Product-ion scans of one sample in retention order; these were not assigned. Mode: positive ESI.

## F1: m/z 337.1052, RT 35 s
short: [84.0806, 84.9617, 86.0946, 101.0590, 116.9444, 120.9958, 126.0617, 131.0035, 132.9720, 136.0631, 146.9923, 147.0322, 151.0271, 151.0669, 156.0780, 161.0495, 164.9829, 168.1055, 179.0216, 186.0591, 193.1356, 208.1347, 210.0755, 212.0638, 263.1644, 272.1144, 277.0695, 281.1485, 284.1346, 294.9996, 299.1411, 318.1107, 318.1555, 335.0684]
medium: [132.1041]
tall: [337.1035]

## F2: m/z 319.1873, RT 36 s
short: [83.0488, 84.0802, 87.0983, 89.9502, 90.9749, 98.9894, 124.9962, 128.0713, 130.1605, 137.1344, 141.0520, 146.0791, 148.1249, 171.0926, 176.0926, 189.1349, 194.0436, 196.9728, 201.0032, 213.1283, 216.0517, 228.7550, 247.0135, 258.0607, 262.9807, 265.0311, 267.1327, 274.0954, 277.9808, 290.0636, 317.1685, 319.1866]
medium: [133.1066, 188.0929]
tall: [86.0954, 132.1027]

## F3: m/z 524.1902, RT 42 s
short: [82.0644, 113.0320, 137.1155, 140.0686, 147.9706, 149.0598, 160.0358, 177.0617, 182.0489, 188.0778, 194.0698, 196.1151, 201.1387, 211.0623, 224.0770, 225.0432, 226.0406, 230.9481, 232.0126, 244.0474, 270.9452, 279.9705, 285.1115, 285.9247, 292.9601, 332.0553, 336.8033, 339.1177, 341.1425, 355.0738, 397.0512, 448.1136, 454.1505]
medium: [210.0761, 338.1138]
tall: [337.1050]

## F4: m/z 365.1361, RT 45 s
short: [86.0963, 105.0346, 136.0727, 137.0361, 146.0765, 156.0676, 159.9688, 160.0289, 160.9512, 161.0505, 165.0195, 169.0373, 186.0069, 196.9828, 200.1293, 202.0534, 215.0960, 221.0421, 224.9962, 227.1267, 231.0238, 243.0289, 247.0461, 257.0230, 273.8929, 276.0140, 283.0627, 288.0392, 311.1651, 317.0903, 320.0518, 329.1727, 363.1231]
medium: [124.0095, 290.0546]
tall: [365.1393]

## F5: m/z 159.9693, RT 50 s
short: [98.0608, 127.0829, 143.0686]
medium: [84.9578, 87.0370, 88.0428, 89.9384, 90.0154, 90.9481, 95.0477, 97.9663, 100.9428, 101.0684, 103.0301, 105.0202, 125.0601, 125.9578, 127.0404, 128.9345, 129.9567, 130.9732, 131.9712, 132.9407, 134.0426, 136.9502, 141.0320, 142.0104, 142.0956, 142.1245, 144.9881, 145.0468, 149.0164, 149.0409, 151.0313]
tall: [141.9569, 159.9699]

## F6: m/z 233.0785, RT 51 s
short: [82.0632, 86.0976, 91.0551, 100.9854, 116.0644, 118.0912, 126.0535, 130.1198, 130.9992, 139.0365, 140.9818, 141.9925, 144.9551, 145.0210, 146.9961, 152.0728, 157.9915, 163.0741, 169.0761, 171.0675, 175.9983, 180.9856, 188.1428, 189.0534, 190.0017, 192.9578, 192.9981, 209.0631, 215.0125, 217.9662, 221.0341, 229.9933]
medium: [84.9591, 143.9967, 162.9686]
tall: [233.0805]

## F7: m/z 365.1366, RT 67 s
short: [83.0497, 86.0976, 96.0795, 105.0352, 138.0529, 160.9634, 170.9065, 172.9858, 184.1012, 186.9714, 199.0491, 212.1020, 221.0418, 233.1454, 243.1051, 245.0738, 264.8690, 267.0203, 270.0171, 277.0463, 311.1198, 327.1179, 328.1457, 339.0851, 346.1867, 363.1661]
medium: [120.0821, 135.9928, 149.0373, 166.0861, 184.0347, 233.0768, 311.1607, 329.1683, 347.1922]
tall: [365.1379]

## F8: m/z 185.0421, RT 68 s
short: [130.9886]
medium: [84.0802, 95.0596, 98.9638, 100.9465, 102.9712, 107.9493, 109.0752, 110.0385, 113.9690, 117.9796, 122.0974, 123.0826, 125.0810, 126.9685, 127.0378, 134.9614, 140.9541, 143.9961, 145.0151, 154.0619, 155.0641, 156.0593, 159.9671, 161.0143, 163.0052, 163.9742, 164.9937, 166.0891, 167.0069, 167.0320, 167.1197, 179.0237, 180.9989]
tall: [84.9594, 114.9559]

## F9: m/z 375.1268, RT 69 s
short: [86.0939, 99.0422, 105.0334, 110.0328, 111.0131, 112.9850, 114.0388, 123.0212, 123.0767, 131.0011, 136.9544, 139.0090, 141.0520, 145.0480, 149.0214, 156.0655, 168.0313, 180.1126, 197.0789, 199.0953, 204.1045, 211.1063, 216.1142, 272.9786, 288.0772, 324.9296, 342.1750, 356.1405, 373.1588]
medium: [120.0794, 123.0416, 149.0593, 166.0871, 185.0442, 199.0589]
tall: [167.0331]

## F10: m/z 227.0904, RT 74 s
short: [84.9586, 95.0466, 106.0399, 116.9563, 121.0753, 124.0352, 134.0193, 142.9722, 163.0040, 163.9419, 164.0711, 164.9998, 178.0640, 189.0287, 201.0113, 207.0835, 211.0527, 212.0969, 213.1133, 221.0298]
medium: [120.0860, 123.1196, 126.0887, 127.0373, 135.1173, 137.0636, 138.0520, 177.0571, 181.0462, 195.0946, 197.0148, 204.0364, 209.1508]
tall: [105.0339, 149.0598, 167.0732]

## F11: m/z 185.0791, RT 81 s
short: [77.0365, 85.9627, 95.0880, 113.9649, 119.0111, 121.8848, 131.0017, 142.0465, 154.0596, 159.9648, 160.9261, 161.9732, 167.0324, 168.1067]
medium: [93.0561, 95.0113, 101.0712, 114.9674, 116.9753, 120.0247, 126.9753, 136.0909, 141.0739, 143.0000, 143.9996, 163.0312, 172.9934]
tall: [84.9604]

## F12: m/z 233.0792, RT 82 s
short: [102.9681, 103.0367, 114.9476, 116.9679, 132.0626, 132.1035, 142.0786, 143.9964, 144.0616, 145.0064, 147.9842, 149.0840, 152.9830, 156.1024, 158.1513, 158.1780, 162.9747, 169.0207, 171.0129, 174.1212, 174.9796, 177.0044, 179.1058, 181.0453, 182.9836, 183.0165, 186.0738, 186.1098, 192.9774, 193.0012, 200.0070, 207.0034, 210.9656]
medium: [84.9567, 190.9633]
tall: [233.0791]

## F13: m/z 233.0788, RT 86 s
short: [94.0732, 105.0349, 127.0424, 128.9481, 143.9949, 149.0118, 160.0302, 163.0160, 167.9160, 174.9767, 188.9753, 192.9917, 196.1290, 203.9947, 205.0391, 215.1402, 216.1469, 218.9559, 223.0279]
medium: [84.9589, 86.0926, 112.9921, 116.9615, 120.0803, 132.0993, 142.1257, 144.9565, 179.0011, 190.9655]
tall: [233.0786]

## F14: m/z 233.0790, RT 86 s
short: [86.9510, 106.0211, 107.9772, 113.9624, 114.9488, 115.9641, 117.0938, 130.0895, 131.0000, 131.9717, 133.0193, 137.0127, 172.9806, 179.0347, 187.1500, 189.0321, 214.1407, 215.0849]
medium: [84.9599, 86.0976, 97.0625, 98.9752, 100.9889, 105.0312, 127.1151, 141.0543, 143.9935, 144.9585, 145.0172, 161.0492, 162.9702, 193.0040, 194.9552, 208.9811, 215.1313]
tall: [233.0794]

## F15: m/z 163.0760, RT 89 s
short: [99.0653, 103.0322, 116.9488, 145.1361, 150.9674]
medium: [77.0381, 79.0580, 86.9664, 99.0019, 99.8619, 100.9702, 102.9698, 112.9886, 113.9652, 117.0473, 118.9433, 125.0036, 127.0778, 127.8946, 145.0895]
tall: [84.9604, 105.0341, 163.0775]

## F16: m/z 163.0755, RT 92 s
short: [85.9634, 91.0570, 102.9773, 104.8666, 106.0390, 114.9559, 117.9694, 118.9972, 119.9862, 120.9738, 127.0930, 128.0767, 134.9155, 145.0805]
medium: [99.0438, 118.9423, 127.0360, 130.9998, 150.1169]
tall: [84.9608, 105.0327, 163.0782]

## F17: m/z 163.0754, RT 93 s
short: [85.0300, 85.9601, 105.9624, 118.9437, 128.0778, 136.0747, 148.9663]
medium: [100.0302, 102.9706, 106.0339, 109.0765, 116.9637, 133.0211, 136.9496]
tall: [84.9599, 105.0353, 163.0774]

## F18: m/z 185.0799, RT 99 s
short: [99.9469, 111.0413, 113.0346, 114.0531, 116.9753, 118.9612, 121.1022, 125.0626, 125.9867, 126.0903, 126.9720, 128.9731, 131.0003, 131.9716, 133.9755, 139.0722, 142.9608, 142.9776, 144.9989, 146.0200, 146.9227, 147.0467, 152.9533, 161.9692, 165.0994, 167.0350, 167.0843, 167.1054, 173.0676, 181.0297]
medium: [102.9727, 153.0562, 163.0322, 179.0283, 185.0817]
tall: [84.9587]

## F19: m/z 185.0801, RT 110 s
short: [102.9719, 113.9478, 115.9626, 139.0043, 141.0252, 141.0470, 143.9689, 143.9973, 161.0131, 167.0663, 179.0267]
medium: [85.0619, 91.0513, 97.9704, 113.9663, 114.9582, 125.0607, 125.9869, 135.0491, 142.9591, 151.0770, 168.0630]
tall: [84.9590, 185.0765]

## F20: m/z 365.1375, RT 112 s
short: [99.0686, 105.0322, 118.9654, 127.0436, 132.0671, 140.9647, 145.0279, 157.0205, 165.0062, 170.0058, 170.0953, 173.8869, 174.1134, 177.0065, 195.1027, 197.0255, 207.0366, 211.9533, 223.1193, 224.1719, 233.0830, 234.9373, 243.1062, 264.9649, 269.1462, 276.0569, 279.0698, 282.1633, 283.0283, 291.0353, 291.9305, 329.1745, 348.1848, 363.2054]
medium: [281.1554]
tall: [365.1399]

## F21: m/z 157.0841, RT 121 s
short: [84.0791, 106.9934, 127.0080, 131.0702, 139.0751]
medium: [83.0168, 88.0372, 93.0219, 99.0109, 112.0753, 114.0424, 120.0263, 129.0321, 129.0789, 129.9796, 134.9922, 137.0185, 139.0001]
tall: [157.0825]

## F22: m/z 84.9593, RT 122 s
short: [82.9825]
tall: [84.9607]

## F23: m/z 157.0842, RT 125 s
short: [81.0331, 97.0320, 97.0660, 111.1131, 112.0246, 114.1009, 115.0309, 120.0260, 125.0287, 128.1040, 133.9859, 137.9699, 139.0418, 139.9678]
tall: [157.0862]

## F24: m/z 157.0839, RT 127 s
short: [97.0642, 113.0778, 125.0016, 125.9841, 139.0772, 139.1084, 142.0417]
medium: [81.0703, 84.0144, 89.0582, 106.9960, 117.0257, 119.0344, 121.0339, 124.0404, 141.0529]
tall: [157.0859]

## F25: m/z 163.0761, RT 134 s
short: [75.9589, 77.0373, 95.0486, 99.0789, 100.0653, 100.9899, 109.0721, 118.9782, 123.0776, 127.0741, 129.0553, 134.0340, 144.9525, 145.0347, 146.0574, 147.0634, 147.0943, 149.9567]
medium: [81.0342, 102.9721, 120.0796, 145.0697]
tall: [84.9582, 105.0333, 163.0757]

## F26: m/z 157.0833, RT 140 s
short: [82.0360, 82.0607, 97.0576, 97.9891, 99.0405]
medium: [83.0654, 97.0286, 101.0584, 106.0288, 107.8763, 112.9930, 114.9878, 116.0755, 118.0355, 123.0829, 125.0991, 139.0761, 139.9606, 143.0461, 146.9989]
tall: [157.0856]

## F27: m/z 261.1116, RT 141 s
short: [114.9997, 164.9821, 176.9860, 198.1170, 205.1231, 223.0341]
medium: [83.0487, 102.9694, 107.9522, 136.9535, 137.1440, 145.0723, 155.0313, 159.9579, 167.0103, 167.1051, 175.0803, 178.1198, 183.0977, 210.1160, 214.1272, 221.9767, 237.0698]
tall: [261.1111]

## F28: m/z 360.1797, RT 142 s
short: [77.0398, 106.8605, 115.0363, 115.0789, 124.0824, 149.0592, 164.0792, 165.0875, 171.0623, 177.0224, 191.0805, 196.1326, 199.0606, 205.0868, 222.8718, 228.1835, 231.0952, 233.0829, 270.9967, 273.0220, 287.0606, 288.9950, 299.0182, 303.1127, 303.2264, 315.0080, 324.1795]
medium: [163.0481]
tall: [105.0340, 163.0754]

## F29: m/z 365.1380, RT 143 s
short: [96.0825, 115.0334, 122.0608, 123.0798, 130.0486, 149.0095, 150.0490, 154.0733, 156.1093, 157.0866, 164.0194, 167.0032, 168.0738, 177.0047, 189.1247, 202.0810, 223.1513, 229.1615, 230.0451, 233.0856, 235.0884, 243.1014, 244.1803, 249.9946, 263.0893, 263.1528, 270.9862, 281.1519, 282.0912, 317.1245, 317.9834, 329.1703, 330.1589, 350.0345, 363.1998]
tall: [365.1358]

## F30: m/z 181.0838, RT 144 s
short: [108.9583, 110.9777, 112.0851, 115.9673, 140.8383, 148.9745]
medium: [88.9312, 90.9021, 90.9573, 96.9379, 97.9725, 99.0446, 106.0291, 106.9469, 107.0865, 107.9539, 109.0279, 109.9542, 111.9699, 112.9547, 113.9618, 120.0790, 124.9911, 127.0413, 127.0742, 129.1033, 131.9750, 134.0136, 139.0311, 149.0211, 157.9765, 177.9812]
tall: [141.9610, 159.9680]

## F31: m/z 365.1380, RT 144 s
short: [86.0956, 93.0572, 99.0537, 107.0683, 110.0721, 115.0728, 122.9267, 123.0899, 130.0785, 141.0911, 151.0859, 158.0612, 161.0086, 179.0634, 184.9921, 203.1431, 216.1270, 223.0418, 225.0522, 228.9824, 233.0843, 240.0902, 243.1072, 247.1021, 251.0456, 265.1056, 277.1166, 304.0961, 311.1562, 331.1374, 348.1628, 350.0337, 350.1604, 363.1835]
medium: [281.1570]
tall: [365.1353]

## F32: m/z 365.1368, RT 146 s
short: [83.0718, 103.0553, 109.0378, 121.0770, 122.0556, 130.9602, 152.9059, 164.9109, 175.0474, 184.1547, 191.0239, 193.0662, 197.1778, 206.1014, 207.1131, 207.1536, 233.0139, 233.0808, 235.1476, 239.0952, 242.0690, 243.0996, 261.1118, 270.0623, 273.1667, 277.0962, 281.1633, 287.0757, 301.1210, 303.1456, 308.1211, 329.1596, 342.3692, 363.1137]
medium: [120.0816]
tall: [365.1394]

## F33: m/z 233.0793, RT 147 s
short: [81.0692, 85.0637, 95.0507, 101.0191, 139.0069, 154.0777, 156.0768, 168.0679, 174.0555, 190.9752, 193.0092, 203.9767, 213.0707]
medium: [83.0477, 84.9598, 85.0281, 85.9644, 86.0915, 87.0990, 89.0195, 97.0659, 105.0359, 122.1091, 128.0712, 144.9611, 146.0776, 156.0988, 157.0858, 157.1278, 159.0757, 166.0711, 168.1027, 172.0979, 188.9979, 205.0150]
tall: [233.0826]

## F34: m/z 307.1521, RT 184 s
short: [81.0700, 99.0809, 110.0577, 120.0821, 121.1032, 133.1006, 136.0729, 177.1235, 179.1284, 193.1224, 201.0940, 214.1486, 217.1190, 277.1311, 289.1410, 289.1711, 291.1718]
medium: [85.0280, 99.0477, 121.0656, 122.0965, 123.0796, 137.0957, 146.0845, 149.0958, 161.1074, 162.0891, 167.1074, 180.1376, 189.1283, 288.2010, 289.1961, 290.1813, 305.1400, 305.1779]
tall: [307.1520]

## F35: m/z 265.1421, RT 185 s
short: [77.0386, 81.0702, 83.0488, 95.0836, 97.1007, 109.0742, 120.0774, 123.0824, 138.0523, 140.0995, 149.1044, 153.0932, 159.0676, 161.1031, 162.0926, 165.0529, 165.1277, 180.1598, 188.0947, 190.1486, 191.1099, 192.1047, 213.0571, 221.2000, 246.1474, 248.2216, 249.1832]
medium: [121.0708, 122.0815, 135.0930, 153.1359, 177.1397, 191.1559, 247.2159, 263.1773]
tall: [265.1432]

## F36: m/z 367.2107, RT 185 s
short: [95.0865, 109.0635, 123.0803, 125.0585, 126.0948, 131.0880, 136.0746, 147.1183, 154.0903, 167.0744, 167.1159, 176.0671, 182.1534, 190.0714, 202.0844, 211.1300, 223.1373, 249.1515, 262.1310, 265.1388, 267.1618, 291.1656, 293.1338, 307.1568, 309.1681, 321.1197, 329.2110, 331.1930, 349.1975, 350.1987, 351.2292, 365.2444]
medium: [251.1259, 365.1408, 365.1924]
tall: [367.2116]

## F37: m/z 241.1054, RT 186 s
short: [115.0768, 145.0694, 156.8421, 160.1174, 172.1074, 187.1240, 195.0599, 205.1214, 212.0957, 224.1301]
medium: [88.0772, 95.0509, 99.0782, 105.0316, 108.0814, 111.0801, 123.1139, 131.0801, 134.0968, 141.0867, 143.1045, 145.0443, 159.1005, 164.0826, 165.0909, 168.1076, 169.0549, 169.0850, 176.1140, 181.0669, 181.0871, 187.0803, 196.1365, 213.0740, 223.1572]
tall: [241.1076]

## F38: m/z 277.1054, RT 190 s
short: [79.0540, 87.0424, 97.0772, 99.0747, 109.0272, 109.1009, 121.0991, 123.0865, 127.0738, 130.0757, 133.0955, 135.1170, 137.0499, 137.0648, 139.0796, 145.0644, 147.0500, 156.0900, 160.1065, 161.0914, 164.0694, 180.0980, 187.0236, 203.0789, 204.0940, 206.1770, 218.1749, 223.1394, 230.0674, 232.1452, 232.1705, 244.1011, 247.0991, 247.1453, 260.2025]
tall: [277.1048]

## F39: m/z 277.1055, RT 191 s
medium: [81.0690, 85.0652, 86.0988, 94.0658, 97.0736, 107.0833, 109.0775, 115.0746, 116.0640, 119.0806, 130.1235, 131.0865, 135.0803, 140.0968, 149.1069, 161.0712, 161.1045, 162.1289, 177.0853, 181.1279, 183.8742, 197.0469, 216.1081, 217.1686, 218.1590, 219.0574, 219.0947, 230.0662, 241.1409, 244.0349, 249.0912, 250.0777, 262.1609, 262.1980, 264.1147]
tall: [277.1077]

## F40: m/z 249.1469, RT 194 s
short: [78.0711, 80.0481, 81.0958, 85.0647, 86.0496, 86.0825, 93.0730, 95.0505, 109.1038, 113.0621, 121.0292, 123.0801, 125.0951, 126.0212, 135.0891, 136.0992, 151.1122, 160.0733, 169.0659, 171.0029, 171.0995, 173.0463, 173.0884, 174.0889, 186.0884, 187.0981, 191.0645, 191.1224, 191.1465, 193.0843, 204.9814, 206.1583, 207.1459, 211.0620, 239.1136]
tall: [249.1462]

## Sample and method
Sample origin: Homo sapiens
Mass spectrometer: maXis
Preparation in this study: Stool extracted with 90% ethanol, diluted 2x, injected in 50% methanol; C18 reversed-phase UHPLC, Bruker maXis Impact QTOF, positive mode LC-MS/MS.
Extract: 90% ethanol
Material: stool
Cesarean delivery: No
Clinical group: rotavirus vaccine responder
Treatment: antibiotic use: <1 month
Dataset: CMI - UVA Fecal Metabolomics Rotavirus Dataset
